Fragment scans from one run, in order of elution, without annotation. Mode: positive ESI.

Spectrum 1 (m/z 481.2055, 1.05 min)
[136.062,7]|[156.076,4]|[177.096,4]|[259.118,9]|[277.131,64]|[278.134,15]|
[284.112,6]|[301.139,4]|[302.125,27]|[303.127,7]|[319.153,100]|[320.155,25]|
[481.203,15]

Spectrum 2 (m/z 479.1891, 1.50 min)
[120.047,6]|[151.076,5]|[155.073,3]|[180.089,3]|[181.097,12]|[189.088,4]|
[213.077,4]|[275.112,22]|[276.116,4]|[282.101,10]|[300.109,23]|[317.138,100]|
[318.140,21]|[479.182,14]

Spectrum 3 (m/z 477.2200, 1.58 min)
[102.056,13]|[120.047,11]|[132.104,10]|[144.067,33]|[181.097,12]|[189.087,32]|
[197.128,20]|[199.073,39]|[243.135,25]|[275.114,28]|[282.102,23]|[300.106,17]|
[317.137,100]|[318.137,23]

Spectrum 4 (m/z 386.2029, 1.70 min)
[85.030,5]|[115.040,5]|[127.041,11]|[135.044,12]|[145.030,7]|[145.053,7]|
[163.039,100]|[164.043,6]|[187.059,5]

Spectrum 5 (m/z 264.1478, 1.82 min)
[84.083,7]|[107.051,6]|[112.113,26]|[117.035,16]|[123.044,11]|[129.138,14]|
[135.044,48]|[136.049,7]|[145.029,32]|[163.039,100]|[164.044,11]|[177.055,14]|
[220.096,14]|[222.112,6]

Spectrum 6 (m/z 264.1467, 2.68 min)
[89.038,7]|[112.114,12]|[117.035,15]|[129.138,10]|[135.024,4]|[135.045,50]|
[145.028,25]|[149.059,6]|[163.039,100]|[164.044,16]|[177.055,20]|[220.096,15]|
[221.101,5]

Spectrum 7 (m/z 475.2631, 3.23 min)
[123.044,6]|[163.040,27]|[164.043,6]|[165.054,8]|[222.113,100]|[223.116,15]|
[236.129,5]|[293.187,12]|[294.191,3]|[310.212,13]|[311.218,3]|[472.245,28]|
[473.248,12]|[475.264,7]

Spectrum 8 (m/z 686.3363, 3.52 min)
[185.091,10]|[186.125,24]|[199.109,17]|[213.086,14]|[214.119,20]|[219.102,19]|
[227.103,39]|[243.135,16]|[261.145,10]|[329.145,16]|[342.130,18]|[358.198,100]|
[359.201,15]|[473.223,28]

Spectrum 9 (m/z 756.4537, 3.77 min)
[738.443,3]|[739.445,1]|[754.438,8]|[756.453,100]

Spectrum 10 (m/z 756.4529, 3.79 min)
[303.052,1]|[754.438,23]|[756.453,100]

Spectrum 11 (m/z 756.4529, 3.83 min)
[120.082,1]|[129.103,1]|[136.078,2]|[207.071,1]|[303.050,2]|[754.438,39]|
[756.454,100]

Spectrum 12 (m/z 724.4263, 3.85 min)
[136.078,1]|[446.159,1]|[724.427,100]

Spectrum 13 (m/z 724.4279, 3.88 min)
[722.413,1]|[724.427,100]

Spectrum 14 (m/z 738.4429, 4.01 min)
[738.442,100]

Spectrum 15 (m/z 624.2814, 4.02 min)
[477.989,3]|[540.006,9]|[558.014,3]|[622.028,100]|[624.280,35]

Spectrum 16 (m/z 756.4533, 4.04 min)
[738.443,44]|[739.447,19]|[740.449,5]|[756.454,100]

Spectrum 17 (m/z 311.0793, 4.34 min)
[92.050,17]|[108.044,33]|[127.050,4]|[141.052,4]|[154.061,11]|[155.068,8]|
[156.011,44]|[156.076,100]|[157.079,7]|[173.057,8]|[218.022,10]|[230.079,6]|
[245.102,15]|[311.079,24]

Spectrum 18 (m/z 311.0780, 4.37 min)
[92.049,20]|[108.044,39]|[127.050,5]|[141.052,4]|[154.060,12]|[155.067,9]|
[156.010,42]|[156.076,100]|[157.079,7]|[173.057,9]|[218.021,8]|[230.079,5]|
[245.101,14]|[311.078,21]

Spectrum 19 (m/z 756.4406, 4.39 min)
[397.304,16]|[398.307,5]|[414.331,100]|[415.334,31]|[416.338,5]|[756.440,5]

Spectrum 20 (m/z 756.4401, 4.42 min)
[215.176,2]|[397.304,17]|[398.308,5]|[414.330,100]|[415.333,31]|[416.337,5]|
[756.440,4]

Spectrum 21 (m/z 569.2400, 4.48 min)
[125.096,17]|[143.106,12]|[147.116,11]|[171.102,100]|[172.106,8]|[184.072,26]|
[263.143,8]|[281.151,22]|[299.161,12]|[301.181,8]|[301.215,8]|[317.176,11]|
[397.133,22]|[471.273,10]

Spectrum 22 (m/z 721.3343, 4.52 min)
[132.013,7]|[169.087,16]|[251.069,11]|[417.245,11]|[435.253,10]|[556.272,12]|
[557.268,6]|[574.284,18]|[575.287,10]|[592.292,6]|[685.320,7]|[703.332,25]|
[704.330,11]|[721.336,100]

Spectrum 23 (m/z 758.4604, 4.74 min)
[253.195,19]|[254.199,21]|[255.205,8]|[397.313,5]|[414.338,100]|[415.341,30]|
[416.349,6]|[448.243,7]|[449.242,5]|[592.356,5]|[593.359,9]|[755.416,7]|
[756.453,17]|[758.465,5]

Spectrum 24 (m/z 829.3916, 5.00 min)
[120.081,6]|[146.059,4]|[250.155,100]|[251.157,16]|[293.127,5]|[310.193,17]|
[311.196,4]|[338.187,12]|[339.190,5]|[356.198,16]|[357.197,5]|[474.199,7]|
[723.350,7]|[829.390,43]

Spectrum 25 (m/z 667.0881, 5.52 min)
[343.222,3]|[347.096,14]|[348.104,2]|[539.998,3]|[622.029,100]|[623.031,19]|
[624.034,3]

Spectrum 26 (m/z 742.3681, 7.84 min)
[325.127,33]|[326.131,11]|[343.135,37]|[344.139,12]|[439.234,37]|[742.373,100]

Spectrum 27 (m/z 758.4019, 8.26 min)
[167.032,3]|[195.101,3]|[339.143,33]|[340.148,5]|[353.156,5]|[357.154,33]|
[358.155,4]|[371.167,4]|[427.232,3]|[441.246,16]|[442.251,4]|[585.250,3]|
[655.323,2]|[758.402,100]

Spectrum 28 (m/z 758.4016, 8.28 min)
[167.034,4]|[195.099,3]|[339.143,33]|[340.147,5]|[353.160,4]|[357.154,28]|
[358.157,5]|[371.168,4]|[427.233,2]|[441.247,16]|[442.254,3]|[585.248,4]|
[655.327,2]|[758.402,100]

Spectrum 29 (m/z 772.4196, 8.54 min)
[97.029,2]|[167.034,5]|[339.143,2]|[353.159,38]|[354.166,5]|[357.153,2]|
[371.169,33]|[372.173,6]|[423.228,3]|[441.248,21]|[442.247,5]|[599.272,3]|
[669.354,2]|[772.417,100]

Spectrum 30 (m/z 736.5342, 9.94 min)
[184.073,7]|[203.056,2]|[282.280,1]|[482.319,1]|[554.511,2]|[734.566,1]|
[736.535,100]

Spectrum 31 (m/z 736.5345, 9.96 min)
[184.074,13]|[733.558,3]|[734.557,3]|[736.534,100]

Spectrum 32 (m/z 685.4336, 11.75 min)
[685.436,100]

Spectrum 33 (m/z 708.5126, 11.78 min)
[439.212,6]|[495.201,6]|[495.267,60]|[496.269,25]|[551.330,95]|[552.334,26]|
[553.336,9]|[607.392,100]|[608.327,4]|[608.395,40]|[609.392,11]|[663.456,86]|
[664.459,52]|[665.461,9]

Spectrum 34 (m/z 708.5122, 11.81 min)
[439.200,11]|[495.265,94]|[496.271,24]|[497.269,6]|[551.329,97]|[552.331,29]|
[553.331,7]|[607.392,100]|[608.395,42]|[609.396,8]|[663.454,87]|[664.458,48]|
[665.468,10]|[708.513,4]

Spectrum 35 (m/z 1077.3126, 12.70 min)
[133.086,10]|[177.111,7]|[245.226,12]|[263.237,31]|[264.237,7]|[307.262,89]|
[308.267,23]|[309.281,8]|[585.491,7]|[701.394,24]|[702.384,10]|[745.418,11]|
[1007.653,15]|[1077.305,100]

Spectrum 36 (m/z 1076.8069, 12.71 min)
[135.117,6]|[166.095,5]|[177.111,6]|[245.228,19]|[263.236,21]|[281.247,5]|
[307.264,100]|[308.268,13]|[504.327,8]|[701.400,17]|[702.377,6]|[745.423,12]|
[1007.651,8]|[1076.805,94]

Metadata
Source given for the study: food metagenome
MS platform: maXis
Run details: material: food; extract: ethanol-water; method: C18 reverse phase, positive ESI, maXis Impact HD
Project: GFOP - Food - Plate1-26;28
